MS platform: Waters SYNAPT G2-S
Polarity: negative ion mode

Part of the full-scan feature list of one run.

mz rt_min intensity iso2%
292.050 1.75 1.2e3 -
272.993 1.75 1.1e3 -
533.153 1.75 1.1e3 -
117.019 1.75 8.8e2 -
217.071 1.75 6.4e2 -
115.003 1.75 5.1e2 -
329.051 1.77 5.3e3 -
187.109 1.77 5.2e3 -
276.055 1.77 4.7e3 -
466.061 1.77 4.2e3 -
141.019 1.77 3.6e3 -
317.136 1.77 3.5e3 -
218.012 1.77 3.2e3 -
359.063 1.77 2.8e3 -
320.081 1.77 2.7e3 -
305.045 1.77 2.5e3 -
377.109 1.77 2.1e3 -
435.024 1.77 1.9e3 -
365.054 1.77 1.8e3 -
222.974 1.77 1.7e3 -
288.109 1.77 1.7e3 -
349.113 1.77 1.5e3 -
262.039 1.77 1.4e3 -
273.109 1.77 1.4e3 -
241.046 1.77 1.2e3 -
321.083 1.77 1.2e3 -
413.110 1.79 6.0e3 -
162.023 1.79 5.0e3 -
345.083 1.79 3.7e3 -
232.028 1.79 3.3e3 -
164.072 1.79 3.2e3 -
605.138 1.79 2.7e3 -
563.163 1.79 2.7e3 -
319.062 1.79 2.5e3 -
323.135 1.79 1.9e3 -
275.071 1.79 1.7e3 -
429.105 1.79 1.6e3 -
258.008 1.79 1.5e3 -
150.055 1.79 1.5e3 -
292.105 1.79 1.4e3 -
307.049 1.79 1.3e3 -
200.093 1.79 1.2e3 -
198.077 1.79 1.1e3 -
195.032 1.79 1.1e3 -
443.120 1.79 1.1e3 -
504.139 1.79 1.1e3 -
147.012 1.79 8.9e2 -
419.030 1.79 7.9e2 -
411.058 1.79 7.7e2 -
190.051 1.79 4.6e2 -
509.103 1.80 6.1e3 -
409.082 1.80 6.0e3 -
178.984 1.80 4.8e3 -
304.014 1.80 3.9e3 -
449.094 1.80 3.7e3 -
350.055 1.80 3.6e3 -
329.087 1.80 3.6e3 -
172.061 1.80 3.3e3 -
175.061 1.80 3.2e3 -
343.103 1.80 2.6e3 -
184.062 1.80 2.6e3 -
403.124 1.80 2.5e3 -
351.038 1.80 2.1e3 -
330.085 1.80 1.6e3 -
539.249 1.80 1.4e3 -
292.087 1.80 1.4e3 -
314.135 1.80 1.4e3 -
127.040 1.80 1.3e3 -
169.014 1.80 1.2e3 -
364.107 1.80 1.2e3 -
227.057 1.80 1.1e3 -
211.028 1.80 1.1e3 -
358.116 1.80 1.0e3 -
291.108 1.80 1.0e3 -
225.040 1.80 6.7e2 -
356.064 1.80 6.0e2 -
395.066 1.82 5.7e3 -
379.069 1.82 5.5e3 -
328.068 1.82 4.4e3 -
165.055 1.82 3.4e3 -
509.062 1.82 2.8e3 -
359.098 1.82 2.7e3 -
333.029 1.82 2.5e3 -
180.036 1.82 2.4e3 -
124.040 1.82 2.3e3 -
159.031 1.82 2.2e3 -
236.059 1.82 2.1e3 -
301.140 1.82 2.0e3 -
196.062 1.82 1.7e3 -
487.154 1.82 1.5e3 -
193.051 1.82 1.5e3 -
321.117 1.82 1.2e3 -
282.010 1.82 1.1e3 -
267.055 1.82 1.0e3 -
311.125 1.82 1.0e3 -
503.143 1.82 8.8e2 -
154.051 1.82 6.6e2 -
227.997 1.84 5.3e3 -
355.068 1.84 5.1e3 -
339.075 1.84 4.7e3 -
275.113 1.84 4.2e3 -
337.109 1.84 3.9e3 -
109.029 1.84 3.9e3 -
131.035 1.84 3.8e3 -
215.997 1.84 3.0e3 -
193.035 1.84 2.7e3 -
373.078 1.84 2.7e3 -
322.097 1.84 2.7e3 -
241.035 1.84 2.3e3 -
313.056 1.84 2.2e3 -
399.093 1.84 1.9e3 -
232.119 1.84 1.9e3 -
302.136 1.84 1.7e3 -
226.072 1.84 1.5e3 -
314.098 1.84 1.3e3 -
267.098 1.84 1.1e3 -
347.046 1.84 6.7e2 -
153.055 1.87 6.0e3 -
262.987 1.87 5.7e3 -
194.046 1.87 3.8e3 -
291.018 1.87 3.7e3 -
282.990 1.87 1.9e3 -
277.120 1.87 1.5e3 -
366.123 1.87 1.4e3 -
231.087 1.87 1.3e3 -
416.092 1.87 7.8e2 -
178.051 1.87 5.3e2 -
266.070 1.88 5.7e3 -
332.045 1.88 5.4e3 -
245.013 1.88 5.0e3 -
238.969 1.88 4.7e3 -
272.024 1.88 1.1e3 -
274.987 1.88 9.3e2 -
335.093 1.88 8.2e2 -
130.087 1.88 7.3e2 -
214.966 1.90 4.3e3 -
124.007 1.90 4.2e3 -
278.070 1.90 4.1e3 -
303.018 1.90 2.8e3 -
450.109 1.90 1.5e3 -
225.077 1.90 1.4e3 -
123.009 1.92 5.9e3 -
270.008 1.92 5.7e3 -
407.066 1.92 3.6e3 -
227.104 1.92 2.8e3 -
216.088 1.92 2.4e3 -
335.045 1.92 2.3e3 -
283.988 1.92 2.1e3 -
321.065 1.92 1.2e3 -
248.971 1.92 9.2e2 -
202.018 1.93 6.0e3 -
137.024 1.93 5.3e3 -
308.117 1.93 4.5e3 -
294.102 1.93 4.4e3 -
415.089 1.93 3.7e3 -
275.024 1.93 3.6e3 -
300.019 1.93 3.2e3 -
222.077 1.93 2.6e3 -
280.086 1.93 2.5e3 -
421.046 1.93 1.7e3 -
423.062 1.93 1.5e3 -
347.135 1.93 1.4e3 -
423.024 1.93 1.1e3 -
202.108 1.93 1.1e3 -
433.135 1.93 8.4e2 -
162.056 1.95 3.7e3 -
206.047 1.95 3.1e3 -
284.125 1.95 2.7e3 -
331.101 1.95 6.7e2 -
297.065 1.97 8.0e2 -
218.997 1.99 5.8e3 -
399.094 1.99 4.8e3 -
249.008 1.99 3.8e3 -
395.030 1.99 3.4e3 -
593.153 1.99 2.9e3 -
309.011 1.99 2.6e3 -
333.119 1.99 2.5e3 -
176.038 1.99 2.5e3 -
284.026 1.99 2.2e3 -
234.079 1.99 1.9e3 -
363.130 1.99 1.2e3 -
327.072 1.99 9.7e2 -
369.030 1.99 6.7e2 -
260.060 1.99 4.9e2 -
167.035 2.00 5.5e3 -
355.068 2.00 5.5e3 -
149.027 2.00 4.3e3 -
244.976 2.00 3.7e3 -
419.193 2.00 3.4e3 -
193.036 2.00 3.4e3 -
322.098 2.00 2.1e3 -
277.002 2.00 2.0e3 -
389.146 2.00 1.2e3 -
165.019 2.00 9.5e2 -
393.085 2.00 4.8e2 -
286.987 2.00 4.4e2 -
337.151 2.02 5.3e3 -
300.019 2.02 4.3e3 -
276.091 2.02 4.3e3 -
203.002 2.02 4.1e3 -
